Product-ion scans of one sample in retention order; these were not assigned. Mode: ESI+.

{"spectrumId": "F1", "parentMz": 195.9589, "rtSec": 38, "mz": [80.0499,81.0340,93.0701,135.0445,136.0477,137.0485,138.0666,150.0918,154.9321,168.1023,172.9427,178.0864,190.9534,195.9591], "intensity": [4,4,10,5,11,5,4,4,6,3,69,6,100,6]}

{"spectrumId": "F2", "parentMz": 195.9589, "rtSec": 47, "mz": [84.9599,93.0698,120.9806,136.0477,145.0348,162.9946,168.0509,172.9418,173.0298,178.0865,186.0313,190.9532,190.9884,191.0402], "intensity": [16,9,7,9,9,8,9,56,29,6,6,100,14,7]}

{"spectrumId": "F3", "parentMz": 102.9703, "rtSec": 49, "mz": [71.9522,84.9598,102.9703], "intensity": [3,100,25]}

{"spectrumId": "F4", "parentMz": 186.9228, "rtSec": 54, "mz": [84.9599,85.0287,102.9705,114.0553,120.9810,130.9330,134.9969,146.9965,148.9437,149.0122,158.9280,158.9965,176.9386,177.0071], "intensity": [36,3,13,4,13,8,4,4,9,3,25,7,100,20]}

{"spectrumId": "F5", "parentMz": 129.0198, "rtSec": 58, "mz": [83.0145,87.9935,88.9528,100.0244,101.0253,102.0220,105.0035,106.0042,107.0010,119.0362,123.0139,123.9661,124.0148,129.0205], "intensity": [6,17,8,9,79,8,21,100,10,35,6,6,30,58]}

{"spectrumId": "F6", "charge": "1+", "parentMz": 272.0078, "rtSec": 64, "mz": [143.0021,158.9969,161.0123,177.0074,193.9468,200.0448,205.0017,230.9307,237.0281,248.9408,248.9919,253.9132,262.9182,267.0021], "intensity": [26,73,78,85,21,24,19,9,9,33,100,22,73,18]}

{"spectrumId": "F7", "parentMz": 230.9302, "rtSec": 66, "mz": [70.0656,84.9599,133.0173,140.9859,143.0018,158.9967,161.0124,177.0073,179.0230,186.9921,193.0020,205.0023,223.0131,230.9303], "intensity": [11,6,5,14,29,74,100,84,8,20,6,27,5,60]}

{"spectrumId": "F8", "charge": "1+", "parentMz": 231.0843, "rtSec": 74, "mz": [84.9600,86.0965,116.9861,134.9965,140.9861,143.0019,158.9968,161.0124,177.0073,179.0229,186.9918,205.0024,223.0137,231.0843], "intensity": [2,5,2,2,4,7,24,23,22,4,14,15,2,100]}

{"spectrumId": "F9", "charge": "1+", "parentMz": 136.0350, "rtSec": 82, "mz": [76.9333,91.0543,94.8999,94.9438,97.0078,99.0034,108.0813,111.0236,113.0191,117.9595,119.0353,122.0195,132.9646,136.0348], "intensity": [7,5,3,4,21,21,5,3,33,6,3,100,9,22]}

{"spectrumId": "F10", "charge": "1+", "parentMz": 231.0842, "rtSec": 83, "mz": [84.9600,86.0967,120.9809,140.9860,143.0019,158.9969,161.0125,177.0072,179.0233,186.9912,192.9110,205.0023,210.9212,231.0842], "intensity": [6,5,2,2,6,11,15,11,2,7,4,6,2,100]}

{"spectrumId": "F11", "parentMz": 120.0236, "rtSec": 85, "mz": [78.9308,78.9973,96.9412,97.0078,102.0133,102.0915,103.0542,120.0238], "intensity": [4,12,4,100,5,9,2,90]}

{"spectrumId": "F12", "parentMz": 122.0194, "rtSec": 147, "mz": [78.9973,80.9454,94.0653,97.0078,99.0034,104.0089,105.0336,105.0702,116.9665,120.0238,122.0195], "intensity": [4,1,2,36,5,2,1,2,15,2,100]}

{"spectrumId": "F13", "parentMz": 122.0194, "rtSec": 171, "mz": [78.9973,94.0653,97.0078,99.0034,104.0087,105.0702,116.9663,120.0239,122.0195], "intensity": [4,2,39,4,2,2,15,2,100]}

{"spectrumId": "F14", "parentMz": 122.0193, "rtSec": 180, "mz": [78.9972,80.9453,94.0651,97.0078,99.0034,104.0088,105.0702,116.9663,120.0237,122.0194], "intensity": [5,1,2,38,4,2,2,15,2,100]}

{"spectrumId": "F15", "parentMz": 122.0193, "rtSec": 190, "mz": [78.9974,80.9452,94.0652,97.0078,99.0035,104.0089,105.0700,116.9663,120.0238,122.0194], "intensity": [5,1,2,36,5,2,3,14,2,100]}

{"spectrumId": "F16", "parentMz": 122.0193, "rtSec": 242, "mz": [78.9974,80.9454,94.0653,97.0078,99.0033,104.0089,105.0700,116.9664,120.0237,122.0194], "intensity": [4,2,1,38,5,2,2,13,2,100]}

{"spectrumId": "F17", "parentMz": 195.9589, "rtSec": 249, "mz": [81.0338,93.0701,135.0445,136.0479,137.0481,138.0661,154.9311,154.9428,172.9430,172.9537,178.0869,190.9255,190.9522,195.9565], "intensity": [4,7,4,9,6,5,6,5,56,34,4,7,100,5]}

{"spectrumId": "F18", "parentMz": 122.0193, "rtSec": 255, "mz": [78.9973,80.9453,94.0653,97.0078,99.0035,104.0088,105.0699,116.9663,120.0240,122.0194], "intensity": [4,2,2,37,4,1,1,13,2,100]}

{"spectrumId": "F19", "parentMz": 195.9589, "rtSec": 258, "mz": [89.0596,93.0700,115.9639,135.0437,136.0477,137.0474,138.0667,150.0913,154.9318,172.9417,178.0860,190.9247,190.9531,195.9576], "intensity": [3,6,3,3,7,4,4,3,6,55,3,3,100,6]}

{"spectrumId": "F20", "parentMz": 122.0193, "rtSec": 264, "mz": [78.9974,79.0544,80.9453,94.0652,97.0078,99.0035,104.0090,105.0702,116.9663,120.0239,122.0195], "intensity": [5,1,1,2,36,4,1,2,16,2,100]}

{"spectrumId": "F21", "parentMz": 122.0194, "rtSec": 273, "mz": [78.9975,94.0653,97.0078,99.0033,104.0087,105.0701,116.9664,120.0240,122.0195], "intensity": [4,2,40,5,1,2,15,2,100]}

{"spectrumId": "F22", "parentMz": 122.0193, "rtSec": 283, "mz": [78.9974,79.0546,94.0653,95.0493,97.0078,99.0036,104.0088,105.0701,116.9663,120.0240,122.0194], "intensity": [4,1,2,1,37,4,2,2,14,2,100]}

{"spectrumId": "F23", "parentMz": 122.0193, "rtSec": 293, "mz": [78.9973,80.9455,94.0653,97.0078,99.0034,104.0088,105.0702,116.9663,120.0237,122.0194], "intensity": [5,1,2,38,5,2,2,14,2,100]}

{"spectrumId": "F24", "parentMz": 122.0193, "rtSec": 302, "mz": [78.9973,80.9453,94.0653,97.0078,99.0035,104.0088,105.0700,116.9663,120.0238,122.0194], "intensity": [5,1,2,37,5,2,2,16,2,100]}

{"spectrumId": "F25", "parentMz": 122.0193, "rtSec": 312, "mz": [78.9974,80.9453,94.0655,97.0079,99.0035,104.0089,105.0701,116.9664,120.0238,122.0195], "intensity": [4,1,2,38,4,1,2,15,1,100]}

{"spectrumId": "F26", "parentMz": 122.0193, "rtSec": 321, "mz": [78.9973,79.0543,80.9452,94.0654,97.0078,99.0033,104.0088,105.0701,116.9663,120.0236,122.0194], "intensity": [4,1,1,2,36,4,2,2,13,2,100]}

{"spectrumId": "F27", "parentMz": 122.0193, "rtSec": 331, "mz": [78.9974,94.0653,95.0494,97.0078,99.0034,104.0086,105.0701,116.9663,120.0239,122.0194], "intensity": [4,2,1,37,5,2,1,14,2,100]}

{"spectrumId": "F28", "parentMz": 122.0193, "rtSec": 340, "mz": [78.9972,80.9454,94.0653,97.0078,99.0034,104.0086,105.0700,116.9663,120.0238,122.0194], "intensity": [4,1,2,37,4,1,1,14,2,100]}

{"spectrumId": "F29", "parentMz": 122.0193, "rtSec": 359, "mz": [78.9974,94.0652,97.0078,99.0033,104.0088,105.0702,116.9663,120.0238,122.0194], "intensity": [5,1,37,4,2,2,12,2,100]}

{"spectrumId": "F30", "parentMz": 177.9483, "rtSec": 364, "mz": [91.0544,95.0493,119.0494,122.0597,150.0553,172.9425], "intensity": [49,3,100,3,15,26]}

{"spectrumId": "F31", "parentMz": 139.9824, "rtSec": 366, "mz": [74.0967,80.9453,94.0653,98.0601,98.9553,111.9685,112.0759,116.9660,122.0601,123.0442,139.9823], "intensity": [3,9,16,3,3,3,3,100,6,2,37]}

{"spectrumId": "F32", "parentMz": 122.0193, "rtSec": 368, "mz": [78.9973,80.9453,94.0653,97.0077,99.0034,104.0086,105.0699,116.9663,120.0237,122.0194], "intensity": [5,1,1,37,4,1,2,16,1,100]}

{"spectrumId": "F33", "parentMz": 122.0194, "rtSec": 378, "mz": [78.9974,80.9453,93.0702,94.0652,97.0078,99.0034,104.0088,105.0702,116.9663,120.0240,122.0194], "intensity": [5,1,1,2,36,5,2,1,15,2,100]}

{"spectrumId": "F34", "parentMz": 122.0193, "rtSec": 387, "mz": [78.9973,80.9453,94.0652,97.0078,99.0032,104.0088,105.0699,116.9663,120.0238,122.0194], "intensity": [5,1,2,35,4,2,1,13,2,100]}

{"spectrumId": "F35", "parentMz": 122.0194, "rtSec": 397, "mz": [78.9974,80.9454,94.0652,97.0078,99.0034,104.0087,105.0701,116.9663,120.0236,122.0194], "intensity": [4,1,2,39,4,2,2,15,2,100]}

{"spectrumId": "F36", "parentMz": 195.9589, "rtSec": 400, "mz": [81.0338,81.0701,91.0542,93.0701,109.0649,135.0442,136.0476,137.0477,138.0662,150.0916,154.9317,172.9427,190.9534,195.9589], "intensity": [3,3,3,7,2,4,9,4,3,3,5,55,100,6]}

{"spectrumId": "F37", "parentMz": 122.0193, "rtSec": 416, "mz": [78.9973,80.9454,93.0700,94.0652,97.0077,99.0033,104.0088,105.0697,116.9663,120.0240,122.0194], "intensity": [4,2,1,2,37,4,1,1,15,1,100]}

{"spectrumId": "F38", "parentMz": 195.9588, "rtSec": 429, "mz": [89.0598,91.0542,93.0700,107.0494,108.0526,135.0442,136.0477,137.0486,138.0664,150.0914,154.9317,172.9428,190.9534,195.9587], "intensity": [3,4,10,4,6,16,40,8,4,3,6,58,100,5]}

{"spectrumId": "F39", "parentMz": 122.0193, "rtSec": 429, "mz": [78.9973,79.0547,80.9452,93.0700,94.0653,95.0495,97.0077,99.0033,104.0087,105.0701,116.9663,120.0236,122.0194], "intensity": [6,1,2,1,2,1,39,4,2,1,17,2,100]}

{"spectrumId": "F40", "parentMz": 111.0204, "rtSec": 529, "mz": [78.9991,83.0494,88.0044,89.0020,93.0700,97.0097,106.0149], "intensity": [2,5,100,3,5,73,4]}

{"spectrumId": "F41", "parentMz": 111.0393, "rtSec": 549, "mz": [79.0182,83.0493,88.0044,89.0020,93.0700,97.0097,106.0149], "intensity": [3,3,100,3,2,71,4]}

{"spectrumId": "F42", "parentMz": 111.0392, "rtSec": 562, "mz": [79.0181,83.0494,87.0042,88.0044,89.0020,97.0096,106.0149], "intensity": [2,3,6,100,4,64,3]}

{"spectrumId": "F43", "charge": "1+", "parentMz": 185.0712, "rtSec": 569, "mz": [84.9599,89.0388,102.9705,114.9561,115.9641,116.0495,116.9720,117.9799,120.9651,120.9811,132.9673,161.9700,162.0552,185.0694], "intensity": [10,4,4,4,4,8,15,12,5,4,3,3,100,5]}

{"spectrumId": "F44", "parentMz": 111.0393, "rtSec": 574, "mz": [78.9990,87.0042,88.0044,89.0020,97.0097,106.0150], "intensity": [2,9,100,2,59,3]}

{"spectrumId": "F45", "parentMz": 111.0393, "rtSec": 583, "mz": [87.0042,88.0044,89.0020,97.0097,106.0150], "intensity": [9,100,2,61,3]}

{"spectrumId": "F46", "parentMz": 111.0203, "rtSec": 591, "mz": [87.0043,88.0044,89.0020,97.0097,106.0150], "intensity": [9,100,3,64,3]}

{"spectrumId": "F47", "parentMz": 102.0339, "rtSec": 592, "mz": [70.0130,74.9757,79.0182,85.0286,88.0233,92.9861], "intensity": [15,8,100,4,45,3]}

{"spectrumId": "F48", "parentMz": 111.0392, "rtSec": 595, "mz": [78.9990,87.0042,88.0044,89.0020,97.0097,106.0149], "intensity": [2,8,100,2,63,4]}

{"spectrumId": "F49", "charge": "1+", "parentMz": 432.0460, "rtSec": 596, "mz": [98.9755,116.9861,137.0711,144.9810,158.9969,162.9917,177.0076,186.9917,205.0023,214.9864,232.9973,251.0085,275.0070,330.9977], "intensity": [26,36,31,62,40,100,34,68,45,35,79,31,29,27]}

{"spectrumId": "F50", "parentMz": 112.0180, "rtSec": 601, "mz": [70.9422,71.9406,79.9966,88.0044,88.9526,89.0021,95.0242,97.0097,98.0074,104.9520,106.9630,107.0127], "intensity": [14,3,2,11,10,100,2,6,72,2,6,4]}

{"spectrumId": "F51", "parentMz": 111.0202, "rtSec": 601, "mz": [87.0042,88.0044,89.0020,97.0097,106.0149], "intensity": [7,100,2,63,3]}

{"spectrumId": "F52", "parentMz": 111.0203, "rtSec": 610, "mz": [79.0181,87.0042,88.0044,89.0020,97.0097,106.0149], "intensity": [2,7,100,3,63,3]}

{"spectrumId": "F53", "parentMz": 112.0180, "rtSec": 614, "mz": [70.9422,71.9407,88.0044,88.9526,89.0021,95.0241,97.0097,98.0074,100.0115,106.9630,107.0127], "intensity": [11,2,9,9,100,2,7,77,3,4,6]}

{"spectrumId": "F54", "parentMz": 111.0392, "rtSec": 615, "mz": [83.0494,87.0042,88.0044,89.0020,93.0701,97.0097,106.0150], "intensity": [2,9,100,3,2,61,3]}

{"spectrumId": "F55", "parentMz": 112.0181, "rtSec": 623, "mz": [70.9422,71.9405,88.0044,88.9526,89.0021,97.0097,98.0074,100.0109,104.9516,106.9632,107.0127], "intensity": [10,2,10,7,100,7,77,2,2,4,4]}

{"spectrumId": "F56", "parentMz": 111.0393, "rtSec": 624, "mz": [87.0043,88.0044,89.0020,97.0097,106.0149], "intensity": [7,100,3,62,3]}

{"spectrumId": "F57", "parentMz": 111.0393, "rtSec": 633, "mz": [87.0042,88.0044,89.0020,97.0097,106.0149], "intensity": [7,100,2,64,3]}

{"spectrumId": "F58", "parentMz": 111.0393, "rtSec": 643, "mz": [79.0181,83.0494,87.0042,88.0044,89.0020,97.0097,106.0149], "intensity": [2,2,8,100,3,64,3]}

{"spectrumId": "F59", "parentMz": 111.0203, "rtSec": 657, "mz": [78.9989,87.0042,88.0044,89.0019,97.0096,106.0149], "intensity": [2,5,100,2,63,3]}

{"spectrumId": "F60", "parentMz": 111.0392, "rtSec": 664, "mz": [87.0042,88.0044,89.0020,97.0097,106.0150], "intensity": [5,100,3,61,3]}

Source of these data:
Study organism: Solanum lycopersicum
Mass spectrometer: Q Exactive
Material: soil
Extract: methanol-water (1:1)
Method: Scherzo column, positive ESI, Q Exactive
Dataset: Tomato Endophyte Positive Mode
Accession: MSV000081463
